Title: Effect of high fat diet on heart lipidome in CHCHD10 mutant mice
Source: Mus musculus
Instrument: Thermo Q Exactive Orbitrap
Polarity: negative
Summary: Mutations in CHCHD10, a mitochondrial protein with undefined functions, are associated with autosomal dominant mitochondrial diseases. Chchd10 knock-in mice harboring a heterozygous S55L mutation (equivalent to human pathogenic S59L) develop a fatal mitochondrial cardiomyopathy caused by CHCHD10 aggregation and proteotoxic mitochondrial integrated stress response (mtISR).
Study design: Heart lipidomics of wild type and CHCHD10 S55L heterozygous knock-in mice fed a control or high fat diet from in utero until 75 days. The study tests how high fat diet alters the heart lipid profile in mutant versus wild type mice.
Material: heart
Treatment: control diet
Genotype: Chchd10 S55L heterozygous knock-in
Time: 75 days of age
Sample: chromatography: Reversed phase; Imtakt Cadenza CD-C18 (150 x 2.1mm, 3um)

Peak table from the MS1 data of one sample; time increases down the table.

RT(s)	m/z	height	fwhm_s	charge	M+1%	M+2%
1264	676.589	3.2e5	18	1	45	11
1264	848.618	2.0e5	9	1	37	-
1264	831.553	1.8e5	11	1	52	15
1264	872.580	9.0e4	8	1	56	-
1264	830.544	9.0e4	11	-	-	-
1264	666.561	7.1e4	21	-	-	-
1264	824.579	7.1e4	8	-	-	-
1264	737.596	6.5e4	14	1	51	-
1264	809.568	6.3e4	11	1	75	-
1265	814.559	3.0e5	9	1	43	12
1265	857.567	2.3e5	12	1	45	18
1265	925.553	6.4e4	12	-	-	-
1265	804.530	6.2e4	8	-	-	-
1265	889.570	6.1e4	9	-	-	-
1265	1203.783	5.9e4	11	1	69	-
1265	646.556	5.3e4	18	-	-	-
1265	1072.715	4.6e4	11	1	72	-
1266	840.575	4.6e5	11	1	47	14
1266	1004.727	4.0e5	9	1	59	22
1266	908.561	1.3e5	11	1	60	-
1266	743.608	1.2e5	11	1	44	-
1266	656.585	1.2e5	18	1	46	-
1266	750.637	1.2e5	8	1	34	-
1266	928.682	1.2e5	11	1	28	-
1266	835.583	1.0e5	11	1	53	-
1266	882.545	8.3e4	11	-	-	-
1266	1021.717	5.9e4	9	1	72	-
1266	898.531	5.5e4	7	1	83	53
1266	727.544	5.5e4	12	-	-	-
1266	903.761	4.5e4	7	-	-	-
1268	822.603	5.1e5	8	1	58	-
1268	653.585	1.8e5	8	1	43	-
1268	563.551	1.3e5	11	1	43	-
1268	691.465	9.4e4	11	1	44	-
1268	709.552	8.7e4	11	1	47	-
1268	703.568	7.5e4	8	-	-	-
1268	890.591	7.3e4	7	1	70	-
1268	875.727	7.2e4	9	1	54	-
1268	889.745	6.9e4	11	1	82	-
1268	741.558	4.7e4	9	-	-	-
1268	896.677	4.7e4	8	-	-	-
1268	609.163	4.5e4	8	3	158	-
1268	976.550	4.3e4	9	-	-	-
1269	1180.795	1.6e5	9	1	70	26
1269	877.685	8.8e4	7	-	-	-
1269	643.546	8.3e4	6	-	-	-
1270	640.545	5.4e5	9	-	-	-
1270	844.647	3.7e5	11	-	-	-
1270	922.661	2.5e5	7	1	51	35
1270	848.582	1.4e5	9	1	36	-
1270	865.571	9.6e4	8	-	-	-
1270	990.649	6.1e4	6	-	-	-
1270	604.567	4.9e4	12	-	-	-
1270	1463.959	4.7e4	12	-	-	-
1270	1241.797	4.4e4	19	-	-	-
1270	843.588	4.4e4	13	-	-	-
1270	716.560	4.4e4	6	-	-	-
1271	871.663	4.6e5	8	1	61	17
1271	901.664	1.7e5	9	1	42	-
1271	824.617	1.5e5	13	1	57	-
1271	742.577	1.3e5	12	1	42	-
1271	718.563	1.3e5	11	-	-	-
1271	939.684	1.2e5	8	1	49	-
1271	1081.749	1.2e5	12	1	68	22
1271	969.652	6.5e4	6	-	-	-
1271	851.668	6.5e4	13	-	-	-
1271	763.611	4.5e4	13	-	-	-
1275	877.707	1.4e5	9	1	68	22
1275	856.625	1.1e5	9	1	64	-
1275	719.565	6.1e4	9	-	-	-
1275	964.634	5.9e4	7	1	76	-
1275	675.667	4.8e4	11	1	55	-
1276	896.644	4.0e5	11	1	67	27
1276	858.625	2.0e5	14	1	47	-
1276	947.645	1.6e5	11	1	63	20
1276	1066.628	1.0e5	12	-	-	-
1276	782.653	8.3e4	8	1	46	-
1276	1032.620	6.6e4	8	1	69	-
1276	886.617	4.4e4	8	-	-	-
1277	785.649	3.7e5	11	-	-	-
1277	903.636	3.0e5	11	1	51	39
1277	920.626	1.3e5	12	1	45	38
1277	975.635	1.1e5	11	1	59	-
1277	986.756	9.7e4	9	1	69	-
1277	990.603	8.4e4	9	1	61	-
1277	1015.630	6.4e4	9	1	62	-
1277	1043.624	5.8e4	11	1	76	36
1277	1117.629	5.8e4	13	1	54	-
1277	211.422	5.4e4	11	-	-	-
1277	993.608	5.0e4	8	1	60	59
1278	998.642	2.3e5	11	1	49	13
1278	1049.640	1.6e5	12	1	54	20
1278	929.638	1.4e5	11	-	-	-
1278	997.628	7.8e4	11	-	-	-
1278	988.612	6.8e4	11	1	51	-
1278	959.657	6.4e4	11	1	68	-
1278	1054.745	4.8e4	9	1	91	66
1278	1056.601	4.3e4	11	-	-	-
1279	782.607	2.4e5	12	1	61	-
1279	971.623	1.1e5	11	1	53	43
1279	1039.612	5.4e4	11	-	-	-
1279	1058.592	4.6e4	8	1	78	-
1279	1067.636	4.6e4	9	-	-	-
1281	786.654	1.9e5	9	1	28	-
1281	830.595	1.7e5	56	-	-	-
1281	769.353	1.4e5	6	-	-	-
1281	632.887	1.4e5	18	-	-	-
1281	717.601	8.1e4	9	1	52	-
1281	235.926	7.5e4	143	-	-	-
1281	600.897	7.4e4	15	-	-	-
1281	726.628	7.3e4	13	1	49	-
1281	771.398	5.4e4	8	-	-	-
1281	769.397	5.2e4	7	-	-	-
1281	679.509	5.1e4	6	1	56	-
1281	922.696	5.0e4	8	1	57	-
1281	716.597	4.5e4	8	-	-	-
1281	1065.616	4.4e4	11	-	-	-
1281	706.529	4.3e4	6	-	-	-
1282	820.646	4.0e5	10	1	50	15
1282	297.153	2.7e5	46	-	-	-
1282	893.668	2.6e5	8	1	75	24
1282	602.892	1.7e5	20	1	45	30
1282	265.148	1.3e5	14	-	-	-
1282	874.597	1.0e5	10	1	57	-
1282	473.283	8.7e4	11	1	29	-
1282	962.690	7.7e4	10	1	51	-
1282	601.897	7.5e4	21	-	-	-
1282	313.165	4.4e4	15	-	-	-
1283	634.882	3.0e5	20	1	47	34
1283	633.886	1.4e5	21	-	-	-
1283	888.633	4.5e4	10	1	56	-
1284	900.674	1.1e5	10	-	-	-
1284	756.355	5.4e4	8	1	44	-
1284	570.902	4.7e4	18	-	-	-
1284	713.606	4.5e4	7	-	-	-
1285	782.371	8.7e4	8	1	36	38
1285	780.374	7.6e4	8	1	61	-
1285	1057.750	5.8e4	14	1	73	-
1285	754.358	5.8e4	10	-	-	-
1286	1139.753	7.7e4	15	1	74	36
1289	1214.769	1.4e5	18	-	-	-
1290	808.623	3.6e5	11	1	58	17
1290	1218.802	1.0e5	21	-	-	-
1291	1018.743	4.3e5	9	1	66	27
1291	753.410	1.1e5	8	1	51	80
1291	779.652	1.0e5	8	1	37	-
1291	1086.728	7.9e4	8	1	66	-
1291	918.760	6.0e4	9	-	-	-
1291	904.745	5.0e4	8	1	62	-
1291	893.604	4.4e4	9	-	-	-
1292	706.561	4.7e5	11	1	46	15
1292	592.566	4.3e5	9	1	46	11
1292	644.596	2.3e5	12	1	58	12
1292	752.551	2.0e5	9	1	54	24
1292	1213.765	1.8e5	20	-	-	-
1292	804.582	1.7e5	12	1	76	-
1292	717.433	1.3e5	8	1	50	68
1292	836.617	1.3e5	8	1	65	-
1292	786.603	1.2e5	11	1	56	-
1292	769.465	1.1e5	9	1	34	72
1292	737.491	8.5e4	9	1	52	-
1292	805.441	6.9e4	7	-	-	-
1292	807.438	6.8e4	6	-	-	-
1292	789.521	5.0e4	11	-	-	-
1292	727.462	4.9e4	9	-	-	-
1292	734.632	4.6e4	9	-	-	-
1292	876.613	4.6e4	11	-	-	-
1294	1101.735	6.9e4	9	1	68	-
1294	879.646	6.8e4	11	-	-	-
1294	953.697	5.8e4	13	1	68	-
1294	760.590	5.1e4	7	-	-	-
1294	956.776	4.6e4	9	-	-	-
1294	964.702	4.4e4	8	-	-	-
1294	845.611	4.3e4	21	-	-	-
1295	824.581	1.3e5	9	1	49	-
1295	841.570	9.3e4	8	1	58	-
1295	905.660	8.8e4	11	1	48	-
1295	830.675	8.3e4	8	-	-	-
1295	410.162	6.4e4	21	-	-	-
1295	815.554	6.0e4	7	-	-	-
1295	1118.726	5.8e4	6	1	84	-
1295	1467.980	5.4e4	45	-	-	-
1295	1009.742	5.0e4	24	-	-	-
1295	868.689	4.9e4	5	-	-	-
1295	781.422	4.8e4	7	-	-	-
1296	885.708	3.1e5	9	1	58	19
1296	798.564	8.3e4	9	-	-	-
1296	622.578	5.4e4	7	-	-	-
1296	956.659	5.4e4	14	1	65	-
1296	779.425	4.5e4	6	-	-	-
1297	888.671	5.6e5	12	1	59	18
1297	1217.799	1.4e5	22	-	-	-
1297	623.575	9.0e4	8	1	48	-
1297	743.448	7.9e4	9	1	67	101
1298	872.639	5.6e5	12	1	45	41
1298	618.581	3.5e5	11	1	48	10
1298	938.687	2.7e5	8	1	61	-
1298	848.695	2.2e5	8	-	-	-
1298	910.662	1.6e5	9	-	-	-
1298	805.670	1.2e5	8	1	49	-
